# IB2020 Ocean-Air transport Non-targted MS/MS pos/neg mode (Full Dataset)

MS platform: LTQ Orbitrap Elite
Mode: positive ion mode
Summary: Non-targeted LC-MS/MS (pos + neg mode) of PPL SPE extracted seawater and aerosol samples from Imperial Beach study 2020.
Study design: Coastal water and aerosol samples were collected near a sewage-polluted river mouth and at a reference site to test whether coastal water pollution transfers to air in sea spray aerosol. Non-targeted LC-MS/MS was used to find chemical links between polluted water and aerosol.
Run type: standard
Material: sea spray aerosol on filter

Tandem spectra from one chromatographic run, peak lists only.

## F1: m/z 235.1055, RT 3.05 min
strong (>30%): 235.1061 151.0383
medium (5-30%): 111.0530
weak (<5%): 217.1573 217.1216 193.1216 179.1046 177.9619 175.1086 164.0628 119.8827

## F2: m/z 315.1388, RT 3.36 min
strong (>30%): 315.1384 193.1019 171.1200
medium (5-30%): 149.1120 127.1304
weak (<5%): 187.1108 170.0834

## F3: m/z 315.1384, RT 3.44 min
strong (>30%): 315.1389 193.1020
medium (5-30%): 171.1202 127.1306
weak (<5%): 170.0844 149.1129

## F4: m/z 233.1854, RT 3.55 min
strong (>30%): 233.1890 215.1422 215.1050 191.1060 187.1480 187.1107 177.0546 173.1319 164.0034 159.1169 152.8452 82.9259 78.0249
medium (5-30%): 50.0280

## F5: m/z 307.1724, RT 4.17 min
strong (>30%): 307.1725 185.1360
medium (5-30%): 186.1393

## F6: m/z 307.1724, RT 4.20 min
strong (>30%): 307.1724 185.1359
medium (5-30%): 186.1393

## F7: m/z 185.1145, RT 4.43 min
strong (>30%): 185.1138
weak (<5%): 167.0692 157.0992 143.0847 123.9400 123.0950

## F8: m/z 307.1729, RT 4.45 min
strong (>30%): 307.1741 185.1358
weak (<5%): 219.1349

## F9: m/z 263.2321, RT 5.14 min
strong (>30%): 257.1375 245.1520 245.1167 217.1575 203.1055 185.0943 168.0740 142.0583 141.8466 133.9795 88.1024 86.0259

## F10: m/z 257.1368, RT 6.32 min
strong (>30%): 257.1346
weak (<5%): 239.1455 239.1050 230.0690 119.8402 111.0032 78.0875

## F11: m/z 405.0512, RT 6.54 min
strong (>30%): 405.0509
medium (5-30%): 345.1676 325.1256
weak (<5%): 241.1057 195.8885 117.1579 101.8687 80.9165 68.9645 50.0269

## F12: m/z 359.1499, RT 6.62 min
strong (>30%): 326.0866 293.0240 259.9613 227.9055 226.8989 214.0641
medium (5-30%): 359.1457 294.0295 260.9681 195.0479 182.0078 181.0017 166.1153 161.9848

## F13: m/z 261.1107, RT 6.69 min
strong (>30%): 261.1084
medium (5-30%): 242.2939 236.1866 234.7519 228.9596 223.0128 205.1050 169.8039 129.9454 118.1157 117.8934 100.1108 87.0934 86.0236

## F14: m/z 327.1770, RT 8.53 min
strong (>30%): 327.1756
medium (5-30%): 253.1404
weak (<5%): 251.0453 233.0352 223.0410 105.0055 98.9835 95.0154 81.0082 55.0230

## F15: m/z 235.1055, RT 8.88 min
strong (>30%): 235.1055 151.0386
medium (5-30%): 111.0532
weak (<5%): 152.0419

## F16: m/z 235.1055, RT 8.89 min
strong (>30%): 235.1056 151.0387
medium (5-30%): 111.0533
weak (<5%): 152.0419

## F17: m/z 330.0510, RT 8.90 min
strong (>30%): 325.0450 307.0345
medium (5-30%): 330.0502
weak (<5%): 289.0224

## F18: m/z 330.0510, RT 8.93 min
strong (>30%): 325.0453 307.0346
medium (5-30%): 330.0504 312.3236
weak (<5%): 289.0273 276.0118 197.2472 163.1459

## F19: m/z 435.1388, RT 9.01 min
strong (>30%): 430.1331 412.1225 407.1166
medium (5-30%): 435.1453 394.1130 389.1053 375.2482 369.0796 351.8986 351.0681 277.1755
weak (<5%): 321.2042 247.2818 235.7396

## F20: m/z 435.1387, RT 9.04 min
strong (>30%): 430.1329 412.1219 407.1167
medium (5-30%): 435.1379 394.1121 389.1047 375.2502 369.0819 351.0724 347.2914 285.1634 113.1295 98.9839
weak (<5%): 174.2197

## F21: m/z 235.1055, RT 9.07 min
strong (>30%): 235.1055 151.0386
medium (5-30%): 111.0532

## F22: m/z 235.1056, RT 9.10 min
strong (>30%): 235.1054 151.0385
medium (5-30%): 111.0531

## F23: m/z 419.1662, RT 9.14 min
strong (>30%): 409.1553 391.1446
medium (5-30%): 414.1602 373.1346
weak (<5%): 396.1496 337.1158

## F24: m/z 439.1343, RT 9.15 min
strong (>30%): 434.1288 235.0778
medium (5-30%): 439.1358 416.1182 411.1140 349.0006 336.1617 327.0326 275.0719 261.0566 248.0854 247.0407 234.0697 233.0255

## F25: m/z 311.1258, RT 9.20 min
strong (>30%): 311.1260 142.9379
medium (5-30%): 265.1594 237.1115 160.9486
weak (<5%): 293.8454 280.7959 187.9534 131.0001 126.0647 125.9693 84.8756 61.8880

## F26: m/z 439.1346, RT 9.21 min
strong (>30%): 434.1294 411.1133 341.0486 289.0876 234.0699 221.0626
medium (5-30%): 439.1366 416.1186 313.0197 301.0172 276.1172 235.0782 233.0619 220.0545

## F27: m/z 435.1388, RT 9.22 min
strong (>30%): 407.1173 321.1427
medium (5-30%): 430.1337 412.1226 389.1065 221.0540 203.0437 146.9813 115.0748
weak (<5%): 435.1395 369.0809

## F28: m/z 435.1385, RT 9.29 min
strong (>30%): 407.1170
medium (5-30%): 430.1341 412.1224 389.1061 369.0802
weak (<5%): 435.1394 431.1520 394.1098 387.0912 353.0835 312.9450

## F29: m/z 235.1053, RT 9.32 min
strong (>30%): 235.1052 151.0384
medium (5-30%): 111.0531

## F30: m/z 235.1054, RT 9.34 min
strong (>30%): 235.1051 151.0383
medium (5-30%): 111.0530
weak (<5%): 179.1053

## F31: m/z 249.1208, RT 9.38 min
strong (>30%): 249.1229 193.1216 165.0540 111.0531
weak (<5%): 231.1373 209.2405 197.0134 185.0235 137.0588

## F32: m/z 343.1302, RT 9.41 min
strong (>30%): 343.1298
weak (<5%): 299.9173 240.0506 170.8033 168.0775 160.8423 107.0315 107.0249 91.0306 85.8973 68.9628

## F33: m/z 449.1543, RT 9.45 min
strong (>30%): 444.1479 426.1374 421.1325
medium (5-30%): 449.1532 413.2902 408.1320 403.1223 385.1131 383.0979 185.0198 121.0511 120.1178 97.9250 54.9368

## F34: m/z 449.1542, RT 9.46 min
strong (>30%): 444.1487 426.1374 421.1327
medium (5-30%): 449.1585 403.1206 383.0942
weak (<5%): 423.2087 423.1361 186.2261 178.9141 164.9749 138.0164 116.1012 97.1004

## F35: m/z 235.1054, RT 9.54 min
strong (>30%): 235.1053 151.0384
medium (5-30%): 111.0531

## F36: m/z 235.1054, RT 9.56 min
strong (>30%): 235.1053 151.0384
medium (5-30%): 111.0530

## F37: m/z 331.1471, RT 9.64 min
strong (>30%): 331.1472 170.0851
medium (5-30%): 202.1414 181.0861 114.9608
weak (<5%): 154.1080 116.9733 115.9673 88.0753

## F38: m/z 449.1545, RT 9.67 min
strong (>30%): 444.1489 426.1381 421.1329
medium (5-30%): 449.1540 408.1262 403.1217 383.0963
weak (<5%): 385.1075 365.0860 271.0787 257.0619 243.0463

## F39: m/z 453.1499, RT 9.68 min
strong (>30%): 448.1449
medium (5-30%): 453.1487 430.1340 425.1303 412.1206 350.1773 290.1338 275.0715 263.1090 262.1014 261.0566 249.0937 248.0852 207.0472

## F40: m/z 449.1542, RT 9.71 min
strong (>30%): 444.1487 426.1379 421.1328
medium (5-30%): 449.1553 408.1255 403.1217 383.0958
weak (<5%): 445.1674 401.1040 385.1101 365.0861 285.0947 229.0300

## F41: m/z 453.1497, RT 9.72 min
strong (>30%): 448.1445 425.1284 248.0856 235.0776
medium (5-30%): 453.1513 430.1346 369.0822 327.0349 315.0343 290.1324 288.9822 249.0934 234.0699 233.0258

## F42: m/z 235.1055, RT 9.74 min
strong (>30%): 235.1053 151.0384
medium (5-30%): 111.0531

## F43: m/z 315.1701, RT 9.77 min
strong (>30%): 315.1698 170.0850 154.1079
medium (5-30%): 283.1132
weak (<5%): 251.0574 187.1111 186.1644 181.0862 153.1019 116.9728 114.9609

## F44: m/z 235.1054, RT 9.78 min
strong (>30%): 235.1053 151.0385
medium (5-30%): 111.0531

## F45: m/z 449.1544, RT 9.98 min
strong (>30%): 421.1325 403.1209 133.0642
medium (5-30%): 444.1501 431.3147 426.1362 383.0959
weak (<5%): 408.1283 401.1057 387.3230 385.1143 367.1053 361.3060 278.0942

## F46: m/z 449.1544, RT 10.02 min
strong (>30%): 421.1331 403.1230
medium (5-30%): 444.1448 426.1397 383.0964 367.1023
weak (<5%): 445.1698 364.2228 340.9524 306.3777 250.8209 232.8059 148.1033 82.9076

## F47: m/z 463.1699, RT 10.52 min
strong (>30%): 458.1639 440.1533 435.1483
medium (5-30%): 463.1671 422.1420 417.1369 397.1123
weak (<5%): 453.1576 399.1296 395.0931 381.1185 379.1030 297.1283

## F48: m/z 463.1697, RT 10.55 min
strong (>30%): 458.1638 440.1537 435.1480
medium (5-30%): 463.1685 422.1421 417.1375 397.1116
weak (<5%): 459.1825 453.1585 407.1158 395.0962 379.0990

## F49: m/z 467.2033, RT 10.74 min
strong (>30%): 467.2031 355.0785 311.0888 198.9641
medium (5-30%): 242.9536
weak (<5%): 449.2327 439.1461 337.0686 313.0201 224.9427 109.1003

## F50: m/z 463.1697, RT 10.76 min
strong (>30%): 435.1480 417.1378
medium (5-30%): 458.1620 440.1534 399.1282 397.1112
weak (<5%): 459.1828 272.9523 253.9393 165.8683 164.9905

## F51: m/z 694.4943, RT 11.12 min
strong (>30%): 551.3257 495.2632
medium (5-30%): 607.3890 506.3458 439.2003 311.2921 309.2763 133.0851
weak (<5%): 521.6679 237.1293 211.0950 204.8206 171.0783 89.0592

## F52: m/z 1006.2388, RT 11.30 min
strong (>30%): 1006.2387
weak (<5%): 878.3174 784.9545 754.7042 751.7421 673.9109 350.0052 262.7292 217.1914 129.9131 107.0312 54.9190 54.0111 51.9721

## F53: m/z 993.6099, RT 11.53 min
strong (>30%): 993.6077
medium (5-30%): 735.4177 681.3760 535.3212 481.2749 313.2373
weak (<5%): 941.8639 736.4072 536.3223 482.2762 381.2632 325.1039 201.1117 184.9217

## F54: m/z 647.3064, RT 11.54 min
strong (>30%): 243.1017 226.0989 225.0911 114.9819
medium (5-30%): 489.3522 475.3366 391.2066 385.1770 317.0844 257.0629 244.1099 242.0933 227.1066 113.9740

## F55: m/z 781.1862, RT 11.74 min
strong (>30%): 781.1851
medium (5-30%): 773.6373 745.8971 621.7918 532.6666 278.0794 252.1659 241.1056 230.8615 219.8019 165.2083 148.9199 120.8814 114.0414

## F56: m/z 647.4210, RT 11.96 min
strong (>30%): 647.4181 591.3574 535.2958
medium (5-30%): 479.2338
weak (<5%): 597.3708 308.8582 223.7961 192.1497 152.8170 126.1234 115.8821 93.0921 67.9605 51.0369

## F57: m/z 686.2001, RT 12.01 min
strong (>30%): 361.0252 360.0279 359.0273 357.0668 239.0943 167.0548 91.0569
medium (5-30%): 431.0857 356.0701 355.0686 299.0607 241.0915 240.0951 225.0425

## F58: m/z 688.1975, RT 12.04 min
strong (>30%): 363.0226 362.0258 361.0253 360.0274 359.0255 91.0570
medium (5-30%): 357.0668 301.0576 241.0918 240.0946 239.0944 227.0393 225.0423 167.0549

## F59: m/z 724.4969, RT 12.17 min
strong (>30%): 623.3815 567.3203 511.2601 495.2627
medium (5-30%): 691.3615 605.3640 551.3198 529.2616 455.1928 439.1984 252.0910 223.9426 116.8464 75.8956

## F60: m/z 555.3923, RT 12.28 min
strong (>30%): 315.1764 314.1829 313.1794
medium (5-30%): 263.1982
weak (<5%): 264.1989

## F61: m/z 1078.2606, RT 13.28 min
strong (>30%): 1078.2590
medium (5-30%): 1019.0771 1005.6351 927.7372 342.7648 276.2195 127.1224 122.8436 107.9577 80.0800 75.0729 71.9388 65.0149 57.0785

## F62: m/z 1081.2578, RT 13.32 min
strong (>30%): 1081.2540
weak (<5%): 818.0390 461.2831 264.0223 249.8790 228.8258 158.1518 126.0131 64.9752 52.9234

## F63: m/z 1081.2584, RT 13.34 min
strong (>30%): 1081.2566
weak (<5%): 656.6329 612.4833 548.1782 306.2808 300.6843 284.1117 174.9776 156.1536 152.1891 149.8615 99.9908 84.0229 53.0794

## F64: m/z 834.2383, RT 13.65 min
strong (>30%): 361.0243 359.0274 357.0670 356.0686 355.0687 301.0585 300.0617 299.0606 239.0943 167.0549 91.0569
medium (5-30%): 285.0093 240.0958 225.0418

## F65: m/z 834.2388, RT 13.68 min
strong (>30%): 359.0281 357.0667 356.0697 355.0691 301.0583 300.0609 299.0608 239.0941 225.0424 167.0550 91.0569
medium (5-30%): 361.0250 241.0913 240.0953

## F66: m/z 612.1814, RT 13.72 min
strong (>30%): 357.0671 356.0688 355.0690 301.0581 299.0604 239.0941 167.0551 91.0569
medium (5-30%): 420.9925 375.0777 300.0614 285.0080 241.0916 240.0947

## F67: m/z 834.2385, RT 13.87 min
strong (>30%): 359.0263 357.0663 356.0689 355.0685 301.0583 300.0613 299.0602 239.0939 167.0549
medium (5-30%): 361.0238 241.0904 240.0940 225.0428 91.0569

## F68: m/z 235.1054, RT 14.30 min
strong (>30%): 235.1055 151.0384
medium (5-30%): 111.0530
weak (<5%): 226.8923 217.1223 217.0846 211.9262 189.1267 175.0762 131.9730

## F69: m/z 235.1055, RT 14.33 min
strong (>30%): 235.1056 151.0384
medium (5-30%): 111.0531
weak (<5%): 226.8918 217.1574 217.1205 217.0835 211.9258 131.9726 113.9628

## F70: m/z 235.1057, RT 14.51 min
strong (>30%): 235.1057 151.0385
medium (5-30%): 111.0530
weak (<5%): 217.1570 217.1204 217.0836 211.9269

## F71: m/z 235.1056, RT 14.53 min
strong (>30%): 235.1057 151.0384
medium (5-30%): 111.0531
weak (<5%): 217.1588 217.0860 211.9272

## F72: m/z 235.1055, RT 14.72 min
strong (>30%): 235.1059 151.0385
medium (5-30%): 111.0532
weak (<5%): 217.1206 217.0844 211.9269 207.1002 189.0891 147.1158

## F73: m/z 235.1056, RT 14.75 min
strong (>30%): 235.1059 151.0386
medium (5-30%): 111.0532
weak (<5%): 217.0854 211.9278

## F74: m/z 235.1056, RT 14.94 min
strong (>30%): 235.1059 151.0386
medium (5-30%): 111.0532
weak (<5%): 217.1589 217.1216 217.0844 207.1009

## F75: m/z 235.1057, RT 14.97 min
strong (>30%): 235.1059 151.0385
medium (5-30%): 111.0531
weak (<5%): 217.1571 217.1205 217.0849 193.0836 189.0899 175.1102

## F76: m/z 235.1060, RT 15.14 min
strong (>30%): 235.1056 151.0384
medium (5-30%): 111.0531
weak (<5%): 217.1207 217.0855 189.1260 189.0907 135.8939 125.8762

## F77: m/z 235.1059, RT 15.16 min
strong (>30%): 235.1054 151.0383
medium (5-30%): 111.0531
weak (<5%): 217.1585 217.1203 217.0847 207.0997 193.0848 189.1268 189.0899 179.1056 175.1106 151.0741 71.9813

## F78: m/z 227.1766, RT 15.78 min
strong (>30%): 227.1747 209.1642 100.1116
weak (<5%): 117.1383

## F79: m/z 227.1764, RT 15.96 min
strong (>30%): 227.1747 209.1641 100.1115
weak (<5%): 117.1379 83.0853

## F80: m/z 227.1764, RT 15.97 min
strong (>30%): 227.1747 209.1642 100.1116
weak (<5%): 117.1384
